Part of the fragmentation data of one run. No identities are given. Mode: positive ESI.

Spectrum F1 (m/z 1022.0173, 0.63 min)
101.0060[238] | 226.9459[255] | 376.0548[28] | 499.9161[170]
570.4233[182] | 652.6181[204] | 675.6466[125] | 692.1559[307]
765.9946[28] | 766.7522[136] | 786.3798[261] | 787.4965[176]
811.5198[233] | 815.2433[165] | 825.6243[108] | 890.4766[216]
912.7792[182] | 935.2845[57] | 943.8681[119] | 943.9800[999]
944.9822[176] | 945.4952[62] | 946.7502[97] | 950.0723[62]
950.3115[51] | 950.4036[57]

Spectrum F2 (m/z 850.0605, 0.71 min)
175.9957[171] | 182.9733[171] | 203.9433[260] | 264.8403[204]
268.0109[331] | 290.0179[166] | 337.8684[110] | 348.8619[132]
413.7928[204] | 415.2678[215] | 443.0116[193] | 512.8149[110]
523.9530[144] | 543.9437[149] | 544.9468[199] | 558.6918[182]
563.9589[138] | 563.9920[248] | 568.8091[226] | 579.8844[248]
613.6226[149] | 614.7719[166] | 655.9587[132] | 673.6418[105]
675.9781[430] | 677.9932[243] | 693.9803[99] | 712.9623[204]
715.7125[94] | 719.4177[160] | 783.6096[99] | 789.9794[83]
807.9972[999] | 808.4057[99] | 808.9778[160] | 809.0355[160]

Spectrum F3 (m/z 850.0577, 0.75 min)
238.9563[245] | 240.9232[313] | 277.9646[279] | 289.0022[299]
313.0730[88] | 347.9928[285] | 374.0013[177] | 391.9319[217]
394.8610[190] | 413.2467[224] | 436.9294[224] | 452.8727[231]
472.7902[272] | 485.9322[102] | 543.9487[190] | 559.7889[204]
579.9183[109] | 607.0589[102] | 630.5599[245] | 631.7750[177]
638.0034[224] | 638.8482[116] | 638.9488[177] | 675.9809[326]
686.3002[320] | 693.9442[217] | 693.9966[184] | 695.9904[204]
710.3718[204] | 713.2498[129] | 731.2695[184] | 775.9128[34]
788.4200[163] | 807.9930[999] | 809.0005[177] | 815.0633[163]

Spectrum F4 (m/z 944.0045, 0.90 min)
107.9669[677] | 287.2452[773] | 375.8584[548] | 376.7000[258]
403.8651[999] | 434.6895[467] | 480.7685[709] | 505.6915[403]
529.8919[387] | 551.6948[532] | 568.9798[516] | 578.7823[467]
580.7183[371] | 599.8419[403] | 643.7313[403] | 658.0041[274]
687.7288[548] | 697.4658[145] | 728.9509[564] | 739.7267[387]
820.0018[483] | 830.0115[532] | 881.5262[580] | 902.0187[338]
912.4434[628] | 921.9851[500] | 932.3054[467]

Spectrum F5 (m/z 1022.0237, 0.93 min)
101.0021[309] | 133.9718[122] | 294.9362[374] | 457.9563[223]
526.5071[244] | 528.4819[302] | 528.5139[352] | 593.5947[86]
671.8659[453] | 676.7394[259] | 677.9774[172] | 678.9520[187]
682.5975[237] | 765.8716[288] | 786.7604[295] | 788.5366[266]
789.5317[216] | 789.9848[237] | 802.6100[72] | 820.1901[129]
828.3096[201] | 836.6763[259] | 853.6639[216] | 872.0560[79]
879.9316[144] | 900.5013[122] | 908.5221[194] | 943.9833[999]
944.0894[295] | 944.1567[288] | 944.9090[331] | 945.0027[223]
945.0201[273] | 962.4810[201]

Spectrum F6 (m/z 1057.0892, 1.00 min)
115.8420[560] | 132.1146[384] | 136.0746[999] | 139.9952[241]
158.9631[472] | 281.0221[55] | 294.1369[340] | 297.0215[187]
413.2585[384] | 431.9180[560] | 470.3738[527] | 680.7009[318]
707.9597[417] | 725.7895[252] | 838.7386[296] | 838.9807[307]
879.9317[285] | 892.5339[296] | 905.6449[55] | 943.6064[329]
943.8972[296] | 943.9911[461] | 944.2117[318] | 945.0008[384]
955.9288[417] | 982.4221[417] | 995.9804[263]

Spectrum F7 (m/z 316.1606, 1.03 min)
105.0339[468] | 107.0486[393] | 115.0571[404] | 120.0916[308]
121.0619[404] | 126.0110[638] | 153.0737[361] | 154.0186[414]
157.0617[669] | 167.0223[436] | 167.0609[595] | 183.0766[436]
185.0599[595] | 186.0660[393] | 187.0827[340] | 197.0675[510]
197.1042[478] | 198.0545[436] | 199.0810[999] | 208.0766[351]
209.0999[319] | 210.0681[361] | 215.0706[383] | 217.0247[329]
227.0715[404] | 227.0960[489] | 229.0889[425] | 230.0659[298]
262.0555[287] | 262.1328[329] | 271.0954[287] | 273.8945[489]
298.1337[329] | 298.3090[383] | 308.8225[372] | 314.3381[298]

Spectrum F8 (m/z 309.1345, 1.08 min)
109.9906[187] | 136.0613[999] | 145.1016[137] | 162.9705[288]
165.9849[273] | 173.9817[72] | 174.0815[108] | 176.9794[201]
182.2257[93] | 258.0759[187] | 267.0572[345] | 285.1713[194]

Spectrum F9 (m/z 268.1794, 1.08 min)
91.0511[312] | 107.1475[338] | 121.0270[206] | 133.0290[386]
136.0530[735] | 150.0580[254] | 151.0384[275] | 156.9593[190]
159.0787[201] | 165.0555[999] | 166.0643[793] | 166.0927[48]
166.1773[37] | 166.2107[85] | 167.0611[264] | 168.0684[190]
181.0482[264] | 181.0844[201] | 182.0941[264] | 217.8996[259]

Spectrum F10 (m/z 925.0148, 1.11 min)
95.0014[16] | 155.9813[29] | 175.9895[23] | 185.9468[19]
215.1001[17] | 227.9270[17] | 229.9266[19] | 247.9356[32]
250.9133[18] | 262.7878[15] | 299.8652[17] | 299.9320[20]
321.9243[34] | 341.9411[25] | 352.9735[16] | 353.9810[17]
361.9450[17] | 362.9137[16] | 453.9142[20] | 453.9557[18]
545.9603[19] | 561.6600[19] | 565.9581[65] | 566.9446[17]
577.8019[16] | 677.9735[110] | 678.9844[38] | 746.9608[16]
769.7991[17] | 789.9896[110] | 791.0023[35] | 791.0504[17]
808.0725[20] | 922.0119[999] | 922.6451[18] | 923.0137[290]

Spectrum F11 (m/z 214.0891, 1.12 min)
119.8977[342] | 125.1093[295] | 136.0794[999] | 137.0765[333]
150.9660[361] | 152.9560[266] | 160.9089[295] | 162.9502[428]
166.9299[380] | 192.8820[523] | 198.1331[314]

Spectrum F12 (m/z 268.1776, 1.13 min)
48.0174[37] | 90.0341[187] | 91.0663[245] | 91.9535[79]
105.0279[141] | 108.0538[170] | 115.8934[203] | 123.0453[166]
123.0807[195] | 128.9698[290] | 135.0461[240] | 136.0521[357]
137.0566[166] | 138.0125[62] | 138.0686[124] | 138.9611[141]
138.9963[170] | 149.0260[270] | 151.0412[265] | 152.8871[195]
164.9328[79] | 165.0573[108] | 165.9670[228] | 166.0601[999]
167.0677[357] | 171.9897[162] | 181.0867[651] | 181.1902[37]
183.0838[137] | 212.0866[170] | 240.0466[133]

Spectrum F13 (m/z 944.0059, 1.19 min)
182.9492[304] | 226.9584[304] | 384.9889[337] | 418.7186[185]
439.8882[212] | 522.9152[185] | 530.0804[132] | 534.4195[99]
537.5942[53] | 545.1796[238] | 559.7654[199] | 570.3438[99]
587.0383[258] | 588.1720[199] | 623.7366[271] | 660.9539[60]
701.0190[53] | 706.7852[331] | 748.9747[225] | 789.9520[139]
805.6980[146] | 943.9966[999]

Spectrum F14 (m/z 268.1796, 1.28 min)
91.0548[102] | 92.0489[144] | 93.0368[127] | 106.0440[243]
121.0269[211] | 121.0992[141] | 123.0630[144] | 128.9155[130]
133.0221[137] | 134.9827[137] | 135.0466[148] | 136.0516[454]
137.0555[165] | 138.0639[144] | 151.0385[468] | 157.0394[172]
165.0499[295] | 166.0611[999] | 166.1234[56] | 167.0659[281]
180.0800[81] | 181.0832[341] | 182.0913[176] | 201.0488[144]

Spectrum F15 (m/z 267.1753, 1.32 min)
72.9192[163] | 74.0280[120] | 92.0641[132] | 106.0375[243]
118.9102[92] | 121.0302[132] | 121.0641[92] | 133.0243[157]
135.0420[129] | 136.0535[421] | 136.0994[108] | 141.8332[135]
144.0557[95] | 151.0445[188] | 153.0986[65] | 154.9933[160]
165.0531[215] | 166.0637[999] | 167.0657[154] | 168.0579[61]
181.0862[437] | 182.0858[43] | 206.9384[111] | 216.9367[138]
234.9915[138]

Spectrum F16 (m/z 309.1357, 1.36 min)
135.0451[348] | 136.0368[256] | 136.0623[999] | 138.0499[92]
139.9811[315] | 142.0894[177] | 149.0260[296] | 192.0398[250]
192.0839[230] | 194.9105[263] | 199.0052[296]

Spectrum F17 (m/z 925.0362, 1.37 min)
229.9193[22] | 229.9604[20] | 256.9612[20] | 270.9808[18]
319.9378[22] | 321.9283[29] | 328.9943[18] | 341.9392[24]
344.9437[18] | 382.3649[19] | 388.9939[18] | 418.4495[20]
433.9389[24] | 452.9359[23] | 453.9627[27] | 471.8253[20]
482.9837[20] | 494.9497[18] | 545.9833[21] | 563.9683[23]
565.9667[45] | 566.1257[18] | 657.9617[26] | 677.9732[110]
769.9971[28] | 789.9909[97] | 791.0042[43] | 820.4011[19]
862.5375[19] | 879.5304[19] | 920.9705[24] | 922.0091[999]
922.1467[30] | 922.7937[19] | 923.0151[350] | 925.0254[23]

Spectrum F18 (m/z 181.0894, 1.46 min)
97.9689[588] | 101.0001[304] | 135.0465[999] | 145.9780[372]
151.0347[196]

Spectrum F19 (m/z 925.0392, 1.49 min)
167.9445[31] | 232.9216[32] | 238.9531[26] | 247.9359[27]
249.9343[28] | 250.9174[34] | 259.9222[27] | 268.9164[26]
341.9397[42] | 431.9412[34] | 451.9427[32] | 453.9556[30]
531.1390[26] | 545.9566[25] | 565.9684[57] | 607.1173[34]
621.9977[31] | 627.7639[25] | 638.7271[26] | 655.1230[25]
657.9579[45] | 677.9713[108] | 678.9781[66] | 679.9754[28]
789.9908[76] | 791.0055[77] | 833.3294[25] | 920.0692[33]
921.7015[42] | 921.7993[34] | 922.0103[999] | 922.1503[34]
922.2233[26] | 923.0079[449] | 923.3679[26] | 925.0274[28]

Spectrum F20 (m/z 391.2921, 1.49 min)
90.9542[280] | 102.9496[190] | 149.0240[999] | 149.0649[107]
149.9531[131] | 150.9418[113] | 152.0417[161] | 251.0203[232]
271.1185[71] | 274.8969[244] | 301.2209[250] | 307.1497[172]
328.8422[161]

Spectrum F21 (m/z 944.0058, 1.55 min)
133.9764[306] | 232.9823[938] | 324.0452[530] | 397.2172[469]
413.2584[815] | 424.4760[958] | 430.1494[836] | 451.3319[815]
482.7125[510] | 577.6577[734] | 589.8862[795] | 621.7344[550]
626.7767[815] | 650.7898[632] | 714.7488[204] | 741.7744[632]
756.9748[672] | 770.8146[672] | 784.0830[265] | 824.9678[510]
858.1240[469] | 901.9890[428] | 903.0114[591] | 923.1096[652]
940.9915[999]

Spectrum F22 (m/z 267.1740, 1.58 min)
58.9393[54] | 70.0286[52] | 79.0862[48] | 91.0567[43]
93.9972[50] | 96.0732[65] | 102.9698[61] | 105.0350[81]
105.0654[54] | 109.0699[41] | 121.0306[127] | 121.0690[67]
123.0419[43] | 135.0466[196] | 136.0500[417] | 136.9343[55]
137.0596[70] | 144.1227[43] | 151.0406[447] | 165.0551[246]
166.0622[999] | 167.0659[95] | 168.0709[42] | 181.0854[325]
182.0873[82] | 182.8737[45] | 183.0998[48]

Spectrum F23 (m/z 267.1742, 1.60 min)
88.9439[36] | 91.0529[35] | 105.0360[42] | 105.0727[43]
106.0440[47] | 108.0372[38] | 108.0612[89] | 108.0827[37]
115.9555[33] | 121.0270[67] | 121.0646[35] | 123.0407[48]
123.0806[34] | 134.0224[35] | 135.0435[224] | 136.0524[240]
137.0557[71] | 138.0704[38] | 139.0384[37] | 143.8385[43]
149.0250[37] | 149.0587[46] | 151.0400[179] | 152.0441[79]
153.0963[39] | 165.0541[134] | 165.9643[39] | 166.0634[999]
167.0672[177] | 168.0689[67] | 179.0718[35] | 181.0860[226]
182.0752[38] | 182.0940[34]

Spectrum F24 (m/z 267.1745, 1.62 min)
88.8952[89] | 91.0559[106] | 92.9390[117] | 102.9718[89]
103.0607[109] | 105.0377[111] | 106.0448[142] | 107.0499[111]
108.0537[126] | 109.0304[97] | 115.0550[111] | 116.9112[89]
120.0219[86] | 121.0271[197] | 121.0686[97] | 123.0806[106]
125.0380[109] | 132.9601[115] | 133.8958[102] | 135.0446[403]
136.0524[582] | 137.0567[166] | 138.0687[106] | 143.9985[100]
149.0574[100] | 149.0867[122] | 151.0374[729] | 165.0569[520]
166.0619[999] | 166.1234[104] | 167.0686[297] | 167.9987[95]
172.9594[109] | 181.0878[644] | 182.0914[111] | 212.0720[93]

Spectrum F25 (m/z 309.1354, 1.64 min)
119.0318[162] | 136.0638[999] | 136.9111[115] | 139.0573[191]
186.0173[202]

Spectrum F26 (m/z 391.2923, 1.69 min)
126.9796[116] | 149.0251[999] | 150.0240[63] | 193.9727[143]
208.1488[193] | 254.9554[367] | 274.9170[107] | 311.1603[134]
314.9811[161] | 368.8195[134]

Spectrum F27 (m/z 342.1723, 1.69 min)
104.9750[201] | 116.0564[386] | 128.9880[327] | 183.0866[311]
203.0917[420] | 211.1024[168] | 215.0651[327] | 216.1025[395]
239.8926[311] | 240.0745[193] | 243.1082[260] | 254.1140[369]
272.1223[386] | 300.1248[999] | 301.1329[294]

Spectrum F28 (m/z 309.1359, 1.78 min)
136.0614[999] | 214.0124[318] | 216.9456[364] | 278.0821[39]

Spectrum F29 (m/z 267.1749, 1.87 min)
55.9930[22] | 57.0043[21] | 92.0610[27] | 95.0849[19]
99.0752[23] | 101.9163[21] | 103.0527[23] | 104.8954[23]
106.0407[32] | 120.8475[19] | 121.0280[60] | 121.0651[26]
123.0465[39] | 123.0803[60] | 123.9367[21] | 135.0455[153]
136.0521[370] | 137.0556[31] | 137.9517[23] | 145.8626[20]
149.9337[21] | 151.0408[240] | 151.0657[21] | 152.0448[40]
152.0786[23] | 165.0565[195] | 166.0634[999] | 167.0650[51]
168.0680[19] | 181.0863[261] | 183.1026[19] | 193.9560[21]
207.1019[19]

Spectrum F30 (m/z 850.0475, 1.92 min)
192.9179[294] | 203.0576[124] | 247.9867[327] | 320.9074[209]
388.9901[202] | 411.9368[157] | 428.8093[242] | 433.1435[222]
447.8086[157] | 480.0055[118] | 486.7968[209] | 563.9781[202]
569.8732[333] | 583.9560[124] | 584.8990[163] | 587.7568[215]
628.8967[118] | 654.7057[274] | 655.9896[248] | 675.9739[235]
678.9681[255] | 680.0887[131] | 683.0036[85] | 684.4295[229]
699.0547[229] | 703.8303[111] | 734.9607[157] | 769.9313[131]
807.9959[999] | 809.0007[111] | 809.0739[91] | 809.1419[104]
810.0140[189] | 811.7652[85]

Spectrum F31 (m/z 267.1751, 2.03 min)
57.9897[14] | 67.9934[13] | 81.0864[12] | 91.0359[14]
91.0556[37] | 92.0609[21] | 93.0684[13] | 100.9042[12]
105.0365[20] | 106.0446[38] | 107.0485[30] | 108.0583[39]
108.9702[13] | 109.1302[13] | 112.8624[16] | 120.0620[24]
121.0285[65] | 123.0430[17] | 123.0812[29] | 124.0496[17]
135.0453[250] | 136.0526[418] | 137.0563[38] | 142.1701[12]
151.0390[251] | 152.0432[24] | 153.0438[12] | 153.0896[14]
165.0555[161] | 166.0631[999] | 167.0653[135] | 181.0858[218]

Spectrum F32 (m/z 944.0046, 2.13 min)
253.2453[161] | 316.0345[232] | 330.2370[571] | 404.9742[749]
442.4758[928] | 444.8779[535] | 489.5892[803] | 498.4897[660]
513.3246[214] | 537.2758[999] | 540.7690[571] | 545.9372[553]
565.9555[624] | 582.2018[500] | 681.6935[518] | 710.7378[482]
736.0024[714] | 851.0092[303] | 872.1154[482] | 901.5773[500]
909.2788[268] | 911.6570[268] | 921.2126[500] | 924.7861[250]

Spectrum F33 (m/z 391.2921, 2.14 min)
110.9781[224] | 114.9484[144] | 136.0694[199] | 149.0249[999]
150.0287[149] | 167.0302[169] | 286.9015[209] | 296.8708[164]
311.1707[189] | 314.3243[114] | 325.1570[189] | 389.2453[149]

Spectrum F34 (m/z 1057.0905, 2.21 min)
129.9413[199] | 136.0719[654] | 137.0766[209] | 375.8781[162]
409.9115[199] | 440.4853[251] | 477.5451[94] | 513.3834[58]
538.7161[105] | 608.8108[141] | 683.6593[214] | 732.7396[173]
742.2955[230] | 922.0284[115] | 925.7670[115] | 943.3627[152]
943.9942[999] | 944.0577[392] | 944.9894[330] | 945.9992[194]
955.1114[73] | 973.6158[162] | 976.9162[136] | 999.2313[146]
1024.9436[89] | 1037.9191[141] | 1039.9655[152]

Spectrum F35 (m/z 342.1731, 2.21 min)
77.9172[589] | 121.0008[431] | 138.0570[273] | 162.9019[610]
170.0948[379] | 171.0410[305] | 173.0511[358] | 174.0579[484]
174.0789[547] | 175.0793[442] | 184.0492[358] | 184.8412[631]
188.0697[515] | 197.0533[515] | 198.9352[379] | 201.0828[337]
202.0832[473] | 225.0792[463] | 226.0939[421] | 232.8610[337]
240.0991[400] | 245.0837[463] | 245.1367[294] | 252.1032[494]
255.1079[379] | 270.9581[158] | 280.8856[315] | 282.1232[221]
300.1295[442] | 301.1212[999] | 324.2246[347]

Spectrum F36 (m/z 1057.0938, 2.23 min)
136.0683[149] | 136.1042[127] | 137.0788[149] | 172.0602[243]
315.1187[116] | 404.1214[149] | 562.7970[138] | 641.7690[121]
666.0957[204] | 676.0152[132] | 692.6914[177] | 694.6571[193]
723.2881[177] | 768.2258[116] | 789.9517[72] | 860.6859[254]
889.7004[105] | 915.9344[127] | 921.9012[77] | 922.9530[193]
923.9933[99] | 929.9073[138] | 930.6904[99] | 941.6699[232]
942.2197[138] | 943.9966[999] | 944.0820[260] | 945.0160[453]
945.3502[232] | 945.5704[77] | 947.5544[121] | 949.6140[116]
956.5325[61] | 969.6202[155] | 1015.1606[177] | 1039.9844[260]

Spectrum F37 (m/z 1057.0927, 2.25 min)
104.9749[178] | 136.0737[628] | 137.0835[293] | 380.0182[357]
557.3757[300] | 664.7559[50] | 790.6793[178] | 850.0457[214]
855.6079[300] | 858.6787[257] | 880.0209[243] | 943.9946[999]
944.7569[207] | 944.9739[150] | 945.0543[321] | 945.4177[136]
945.8522[78] | 945.9930[271] | 949.2385[136] | 949.6878[100]
977.9086[193] | 985.0134[214] | 993.9221[285] | 1046.7338[228]
1051.9634[200]

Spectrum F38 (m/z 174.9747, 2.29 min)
106.9994[483] | 123.0035[474] | 136.9299[42] | 138.9518[999]
139.0152[313] | 156.9637[330] | 170.0482[364]

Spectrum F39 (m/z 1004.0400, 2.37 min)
324.0561[451] | 325.0493[344] | 428.5084[129] | 440.2513[215]
492.5088[644] | 519.7023[365] | 581.7936[172] | 622.8519[193]
675.1358[483] | 677.9944[258] | 726.9485[204] | 754.6935[269]
831.6299[226] | 853.8214[258] | 853.8737[140] | 892.9328[408]
944.0064[999] | 944.9830[311] | 945.0381[215]

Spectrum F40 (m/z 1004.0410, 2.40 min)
101.0602[160] | 107.9815[396] | 136.0021[396] | 385.0982[47]
464.7194[424] | 504.2474[207] | 611.8740[160] | 653.7181[226]
699.5443[217] | 733.9090[189] | 790.6065[254] | 794.6184[311]
802.6896[113] | 863.5729[207] | 876.0225[151] | 943.9968[999]
944.9540[330] | 945.9964[189] | 952.0137[283]

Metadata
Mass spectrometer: maXis
Study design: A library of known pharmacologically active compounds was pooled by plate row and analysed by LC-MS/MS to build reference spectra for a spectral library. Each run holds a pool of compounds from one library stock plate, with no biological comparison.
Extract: methanol
Run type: standard
Dose: 10 µM
Project: NIH Pharmacologically Active Library
